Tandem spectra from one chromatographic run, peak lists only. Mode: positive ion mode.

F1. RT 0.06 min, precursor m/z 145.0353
intense (>50%): 122.0192. moderate (10-50%): 84.9598 121.9661. faint (<10%): 97.0075 102.9702 104.0088 126.9553 145.0358.

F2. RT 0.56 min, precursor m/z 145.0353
intense (>50%): 122.0193. moderate (10-50%): 84.9598 121.9663. faint (<10%): 62.9295 97.0077 102.9703 120.9809 145.0357.

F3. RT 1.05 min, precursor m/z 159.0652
intense (>50%): 72.9374 113.9638. moderate (10-50%): 55.9349 56.9427 57.0340 76.9331 90.9478 107.9506 108.9583 117.9595 128.9504 131.9743 135.9455 135.9701 146.9617 148.9769 159.0655. faint (<10%): 70.9581 72.0445 72.0811 74.9530 88.9322 88.9686 89.9400 94.9436 99.9487 102.0916 106.9425 124.9531 125.0028 125.9612 130.9662 130.9764 141.9585 144.0969 153.9556.

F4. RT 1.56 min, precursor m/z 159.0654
intense (>50%): 72.9375 113.9638. moderate (10-50%): 55.9349 57.0341 76.9332 90.9477 117.9597 128.9507 131.9745 135.9454 146.9610 159.0650. faint (<10%): 56.9428 72.0448 72.0811 88.9322 89.9402 94.9433 99.9480 106.9430 106.9912 107.9506 108.9583 112.9664 117.0543 125.0023 125.9608 130.9666 135.9701 141.9582 148.9772 153.9559.

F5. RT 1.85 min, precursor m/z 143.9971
intense (>50%): 84.9599 122.0194. moderate (10-50%): 97.0078 102.9704 120.0238 121.9663. faint (<10%): 56.9654 62.9294 71.9523 78.9973 102.0132 120.9810.

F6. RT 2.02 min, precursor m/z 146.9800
intense (>50%): 123.9645. moderate (10-50%): 64.9277 124.0149. faint (<10%): 64.9552 81.0847 97.0079 105.9541 119.0859 122.0194 128.9507 130.0290 142.0259 146.9805.

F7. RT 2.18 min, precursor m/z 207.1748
intense (>50%): 84.9599. moderate (10-50%): 102.9704 115.9642 125.9862 143.9970 207.1744. faint (<10%): 120.9811 133.9749 149.0597 165.1135 166.0976.

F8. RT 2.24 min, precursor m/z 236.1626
intense (>50%): 236.1617. moderate (10-50%): 73.0288. faint (<10%): 69.0662 95.0860 151.0759.

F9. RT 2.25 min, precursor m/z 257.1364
intense (>50%): 257.1363. moderate (10-50%): 140.0681 142.1227. faint (<10%): 54.9905 84.9471 150.1817 192.9109 238.1463.

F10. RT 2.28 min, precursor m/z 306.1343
intense (>50%): 121.0286 167.9940. moderate (10-50%): 83.0859 213.0557 306.1353. faint (<10%): 57.9667 97.9757 150.1163 217.1921.

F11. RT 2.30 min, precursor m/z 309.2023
intense (>50%): 309.2032. moderate (10-50%): 123.0240. faint (<10%): 69.0704 75.8777 182.1694 305.8290.

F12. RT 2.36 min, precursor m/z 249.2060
intense (>50%): 63.0588 91.0548 109.1012 208.0046 232.8120.

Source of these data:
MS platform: Q Exactive
Method: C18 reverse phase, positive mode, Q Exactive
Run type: blank
Dataset: ONR Primary - Stool
MassIVE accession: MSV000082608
